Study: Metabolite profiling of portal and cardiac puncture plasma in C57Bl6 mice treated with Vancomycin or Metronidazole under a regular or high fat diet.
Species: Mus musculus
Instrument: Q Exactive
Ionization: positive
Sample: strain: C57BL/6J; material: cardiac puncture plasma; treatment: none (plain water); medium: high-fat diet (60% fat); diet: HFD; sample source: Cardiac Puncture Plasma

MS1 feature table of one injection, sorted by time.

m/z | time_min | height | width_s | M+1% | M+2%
184.132 | 2.41 | 3.1e5 | 9 | - | -
502.371 | 2.41 | 2.1e5 | 7 | - | -
155.106 | 2.42 | 1.1e6 | 7 | 10 | -
369.349 | 2.42 | 7.7e5 | 32 | 29 | -
286.210 | 2.42 | 2.8e5 | 22 | - | -
171.148 | 2.43 | 6.4e5 | 141 | - | -
223.987 | 2.43 | 3.8e5 | 61 | - | -
288.215 | 2.43 | 3.5e5 | 6 | - | -
219.021 | 2.44 | 4.4e5 | 5 | 11 | -
137.070 | 2.45 | 3.1e5 | 6 | - | -
202.143 | 2.45 | 3.0e5 | 13 | - | -
190.085 | 2.46 | 2.7e5 | 6 | - | -
683.128 | 2.47 | 2.0e5 | 6 | 35 | 36
482.402 | 2.47 | 1.8e5 | 18 | - | -
173.164 | 2.48 | 1.8e5 | 5 | - | -
682.121 | 2.49 | 2.1e5 | 9 | - | -
272.184 | 2.49 | 1.8e5 | 12 | 19 | -
250.986 | 2.50 | 3.5e5 | 56 | - | -
372.125 | 2.50 | 2.8e5 | 14 | 21 | -
170.117 | 2.50 | 1.0e6 | 11 | 10 | -
258.095 | 2.50 | 2.3e5 | 16 | - | -
188.127 | 2.51 | 4.9e5 | 11 | 11 | -
157.035 | 2.51 | 2.1e5 | 13 | - | -
216.194 | 2.51 | 1.4e6 | 7 | 13 | -
288.198 | 2.51 | 1.1e6 | 17 | - | -
158.117 | 2.51 | 4.5e5 | 12 | 10 | -
332.252 | 2.51 | 4.2e5 | 17 | - | -
274.199 | 2.51 | 3.7e5 | 8 | 16 | -
151.005 | 2.52 | 7.5e5 | 22 | - | -
200.091 | 2.53 | 1.9e5 | 22 | - | -
133.104 | 2.53 | 1.6e5 | 16 | - | -
258.058 | 2.53 | 2.3e6 | 8 | 13 | -
114.029 | 2.54 | 3.9e5 | 14 | - | -
269.184 | 2.54 | 2.9e5 | 23 | - | -
86.096 | 2.58 | 3.6e5 | 21 | - | -
251.183 | 2.58 | 3.6e5 | 14 | - | -
295.046 | 2.58 | 2.2e5 | 20 | - | -
156.101 | 2.59 | 9.9e5 | 18 | - | -
349.235 | 2.59 | 5.1e5 | 12 | - | -
171.075 | 2.59 | 3.8e5 | 15 | - | -
223.025 | 2.59 | 5.8e5 | 22 | 7 | -
132.101 | 2.60 | 2.1e6 | 17 | - | -
299.146 | 2.60 | 1.6e6 | 17 | - | -
128.106 | 2.60 | 2.6e5 | 20 | - | -
344.204 | 2.60 | 2.2e5 | 18 | - | -
177.090 | 2.61 | 5.5e5 | 9 | 12 | -
147.064 | 2.61 | 1.9e5 | 17 | - | -
247.053 | 2.62 | 7.2e5 | 10 | - | -
300.150 | 2.62 | 2.8e5 | 15 | - | -
135.080 | 2.63 | 1.3e6 | 17 | - | -
288.079 | 2.63 | 1.8e5 | 10 | - | -
165.075 | 2.65 | 1.0e6 | 17 | - | -
193.142 | 2.66 | 6.5e5 | 14 | - | -
340.045 | 2.69 | 4.4e5 | 56 | - | -
177.042 | 2.69 | 1.8e5 | 55 | - | -
129.054 | 2.69 | 2.4e5 | 18 | - | -
200.127 | 2.71 | 2.7e5 | 15 | 13 | -
784.658 | 2.72 | 2.6e5 | 12 | - | -
264.132 | 2.73 | 1.7e5 | 16 | - | -
221.091 | 2.74 | 4.5e5 | 14 | - | -
135.101 | 2.75 | 3.4e5 | 133 | - | -
174.050 | 2.76 | 1.1e6 | 3 | - | -
219.075 | 2.76 | 1.5e6 | 15 | 11 | -
194.080 | 2.76 | 1.1e6 | 13 | - | -
174.111 | 2.76 | 5.8e5 | 13 | - | -
236.101 | 2.76 | 1.9e5 | 15 | 12 | -
260.076 | 2.77 | 2.1e5 | 13 | - | -
209.116 | 2.77 | 1.8e5 | 16 | - | -
259.187 | 2.80 | 3.5e5 | 10 | - | -
273.096 | 2.82 | 2.2e5 | 15 | - | -
186.111 | 2.82 | 1.7e5 | 15 | - | -
234.086 | 2.82 | 6.7e5 | 16 | - | -
74.060 | 2.82 | 4.2e5 | 11 | - | -
199.143 | 2.82 | 1.9e5 | 6 | - | -
174.050 | 2.83 | 2.2e6 | 4 | - | -
248.109 | 2.83 | 3.4e5 | 12 | - | -
144.981 | 2.83 | 3.0e5 | 1 | - | -
146.979 | 2.83 | 1.9e5 | 1 | - | -
181.052 | 2.83 | 5.1e5 | 18 | - | -
131.533 | 2.83 | 2.1e5 | 1 | - | -
111.020 | 2.83 | 1.9e5 | 1 | - | -
233.090 | 2.83 | 1.9e5 | 12 | - | -
161.080 | 2.83 | 1.8e5 | 15 | - | -
174.050 | 2.85 | 2.4e6 | 9 | 6 | -
263.104 | 2.86 | 5.1e5 | 15 | 13 | -
249.081 | 2.86 | 3.8e5 | 18 | - | -
232.117 | 2.86 | 1.8e5 | 32 | - | -
166.052 | 2.86 | 1.8e5 | 13 | - | -
247.106 | 2.86 | 2.2e6 | 14 | - | -
294.139 | 2.86 | 5.2e5 | 16 | - | -
144.981 | 2.86 | 3.0e5 | 1 | - | -
526.428 | 2.87 | 2.1e5 | 24 | - | -
237.168 | 2.87 | 1.9e5 | 18 | - | -
243.096 | 2.88 | 4.9e5 | 20 | - | -
201.101 | 2.88 | 1.6e5 | 13 | - | -
266.057 | 2.89 | 2.5e5 | 16 | - | -
700.566 | 2.90 | 3.3e5 | 16 | - | -
165.111 | 2.90 | 2.4e5 | 16 | - | -
137.070 | 2.94 | 4.4e5 | 10 | - | -
337.173 | 2.95 | 2.4e5 | 20 | - | -
